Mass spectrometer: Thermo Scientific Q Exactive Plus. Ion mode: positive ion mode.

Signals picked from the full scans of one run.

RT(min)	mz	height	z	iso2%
4.65	209.139	2.9e6	1	-
4.65	254.197	2.2e6	1	-
4.65	187.181	1.3e6	1	-
4.66	88.076	2.7e6	-	-
4.67	281.114	2.2e6	1	-
4.67	255.098	1.9e6	1	-
4.68	218.139	2.4e6	1	-
4.68	326.038	9.5e5	1	9
4.68	230.129	6.0e5	1	-
4.68	318.166	4.2e5	1	-
4.69	160.097	6.4e5	1	-
4.70	261.145	3.7e6	1	-
4.70	314.208	1.3e6	1	-
4.73	187.144	5.5e5	1	-
4.75	144.066	4.7e5	-	-
4.76	88.076	2.6e6	-	-
4.76	295.129	2.6e6	1	-
4.76	192.069	1.0e6	1	5
4.76	277.119	5.5e5	1	-
4.76	224.092	5.1e5	-	-
4.77	249.124	4.7e5	1	-
4.79	344.182	7.1e5	1	-
4.79	296.161	5.0e5	1	-
4.80	251.103	5.5e5	1	-
4.81	231.171	2.0e6	1	-
4.84	88.076	2.7e6	-	-
4.87	210.634	1.7e6	2	-
4.87	190.050	1.2e6	1	-
4.87	187.632	4.6e5	2	-
4.90	331.223	5.9e5	1	-
4.91	201.160	7.8e5	1	-
4.91	211.108	5.7e5	1	-
4.91	159.150	4.1e5	-	-
4.93	218.103	1.2e6	1	-
4.93	326.124	3.9e5	1	-
4.95	250.075	1.1e6	1	4
4.95	279.144	1.0e6	1	-
4.96	342.213	3.6e6	1	2
4.96	282.098	1.0e6	1	-
4.98	329.135	2.3e6	1	-
4.98	196.061	4.8e5	-	-
4.99	386.229	1.3e6	1	-
5.01	268.118	6.2e5	-	-
5.03	268.176	1.2e6	1	-
5.03	305.157	7.5e5	1	-
5.03	174.113	5.2e5	1	-
5.03	295.166	4.2e5	1	-
5.03	88.076	2.8e6	-	-
5.03	223.118	2.4e6	1	-
5.03	240.145	7.9e5	1	-
5.05	209.154	4.3e5	1	-
5.05	156.102	4.0e5	1	-
5.08	246.645	2.0e6	-	-
5.08	197.129	7.0e5	1	-
5.08	126.092	3.9e5	-	-
5.10	88.076	2.8e6	-	-
5.10	233.129	1.6e6	1	-
5.12	360.223	1.2e6	1	-
5.12	319.152	4.0e5	-	-
5.14	188.071	3.0e6	1	-
5.14	297.155	2.5e6	1	-
5.14	89.060	1.0e6	1	-
5.14	265.155	1.0e6	1	-
5.14	493.281	5.6e5	1	-
5.16	295.129	2.2e6	1	-
5.17	282.155	1.0e6	-	-
5.17	248.140	7.6e5	1	-
5.17	254.124	5.9e5	1	-
5.18	227.176	3.8e5	-	-
5.19	88.076	2.8e6	-	-
5.22	114.088	5.3e5	-	-
5.24	356.192	5.6e5	-	-
5.24	328.161	4.9e5	-	-
5.25	253.165	3.1e6	1	-
5.25	88.076	2.8e6	-	-
5.25	298.223	1.8e6	1	-
5.25	270.192	1.5e6	1	-
5.26	114.096	4.0e5	-	-
5.28	344.182	4.8e5	-	-
5.29	245.186	2.0e6	1	-
5.32	360.213	4.8e5	1	-
5.34	269.113	1.2e6	1	-
5.34	208.061	7.3e5	1	-
5.35	262.119	6.1e5	1	-
5.36	118.086	2.5e6	-	-
5.39	115.095	2.3e6	-	-
5.41	221.165	1.2e6	1	-
5.41	295.165	9.5e5	1	-
5.42	118.086	2.5e6	-	-
5.42	351.116	4.5e5	1	-
5.42	217.097	4.3e5	1	-
5.42	374.192	3.8e5	-	-
5.43	181.097	8.5e5	1	-
5.43	185.129	7.8e5	1	-
5.43	323.170	6.2e5	1	-
5.45	181.061	6.9e5	-	-
5.46	223.154	4.3e5	1	-
5.48	243.134	7.8e5	1	-
5.48	89.060	3.9e5	-	-
5.49	349.184	7.3e5	1	-
5.51	264.171	1.7e6	1	-
5.51	160.076	1.2e6	1	-
5.51	404.249	1.1e6	1	3
5.52	320.125	4.0e5	1	-
5.53	346.198	1.1e6	1	-
5.53	334.140	5.4e5	1	-
5.56	265.155	4.1e5	1	-
5.58	386.239	3.0e6	1	-
5.58	341.181	1.5e6	1	-
5.58	431.145	5.1e5	1	-
5.60	245.186	2.4e6	1	-
5.60	315.208	5.2e5	1	-
5.60	292.132	4.0e5	1	-
5.61	269.144	4.2e5	-	-
5.64	118.086	2.4e6	-	-
5.67	277.119	5.7e5	1	-
5.69	284.171	3.0e6	1	2
5.69	312.202	1.5e6	1	-
5.69	267.144	1.4e6	1	-
5.69	393.152	5.9e5	1	-
5.69	238.202	5.4e5	-	-
5.70	158.097	6.6e5	1	-
5.71	302.208	4.2e5	1	-
5.71	377.228	4.0e5	1	-
5.72	314.218	3.4e6	1	2
5.72	297.191	1.4e6	1	-
5.72	342.249	9.7e5	1	-
5.75	277.158	7.2e5	1	-
5.76	226.071	1.4e6	1	-
5.79	243.134	7.0e5	1	-
5.81	346.198	1.6e6	1	-
5.83	158.118	1.2e6	1	-
5.83	326.181	7.0e5	1	-
5.83	367.197	5.5e5	1	-
5.84	298.150	1.3e6	1	-
5.84	193.144	8.5e5	1	-
5.84	250.155	7.6e5	1	-
5.84	238.202	7.4e5	1	-
5.87	448.276	9.7e5	1	5
5.87	393.210	5.8e5	1	-
5.87	633.820	4.3e5	2	-
5.89	430.265	1.6e6	1	-
5.89	174.113	7.7e5	1	-
5.93	206.085	4.5e5	-	-
5.96	303.192	5.0e5	-	-
5.97	430.265	1.9e6	1	-
5.97	385.207	9.9e5	1	-
6.00	231.113	2.9e6	1	-
6.00	88.076	2.8e6	-	-
6.00	251.164	9.1e5	1	-
6.00	180.102	5.9e5	1	-
6.01	215.107	1.4e6	2	-
6.01	429.206	5.2e5	1	-
6.02	245.186	2.2e6	1	-
6.02	245.096	9.6e5	1	-
6.07	356.228	9.8e5	1	-
6.07	267.180	5.6e5	1	-
6.07	314.217	5.0e5	1	-
6.09	296.171	9.5e5	1	-
6.11	358.244	2.9e6	1	2
6.11	243.134	7.4e5	1	-
6.11	341.217	6.1e5	1	-
6.11	434.258	4.1e5	1	-
6.12	88.076	2.8e6	-	-
6.13	298.186	5.2e5	1	-
6.13	250.155	4.4e5	-	-
6.13	123.044	3.9e5	-	-
6.15	342.170	1.6e6	1	-
6.15	289.097	5.6e5	1	-
6.16	492.302	9.0e5	1	4
6.18	411.223	4.4e5	1	-
6.19	311.170	7.5e5	-	-
6.19	437.236	5.0e5	-	-
6.21	302.150	3.4e6	1	2
6.21	279.171	9.0e5	1	-
6.22	84.081	1.0e6	-	-
6.22	460.239	4.4e5	1	-
6.25	358.125	8.8e5	1	-
6.25	328.127	6.6e5	1	-
6.27	174.113	1.5e6	1	-
6.27	128.107	9.0e5	1	-
6.28	274.144	4.2e5	1	-
6.31	232.118	2.6e6	1	-
6.32	474.291	1.5e6	1	-
6.32	429.233	8.6e5	1	-
6.36	342.176	1.7e6	1	-
6.36	370.208	5.1e5	-	-
6.37	118.086	2.4e6	-	-
6.39	192.066	1.7e6	1	-
6.39	146.060	1.1e6	1	-
6.41	232.155	4.1e5	1	-
6.43	88.076	2.8e6	-	-
6.45	536.328	7.4e5	1	6
6.45	385.243	4.0e5	1	-
6.46	402.270	2.6e6	1	3
6.46	358.244	6.4e5	1	-
6.49	84.081	1.0e6	-	-
6.49	481.262	6.4e5	1	-
6.49	328.233	5.8e5	-	-
6.49	312.202	5.3e5	1	-
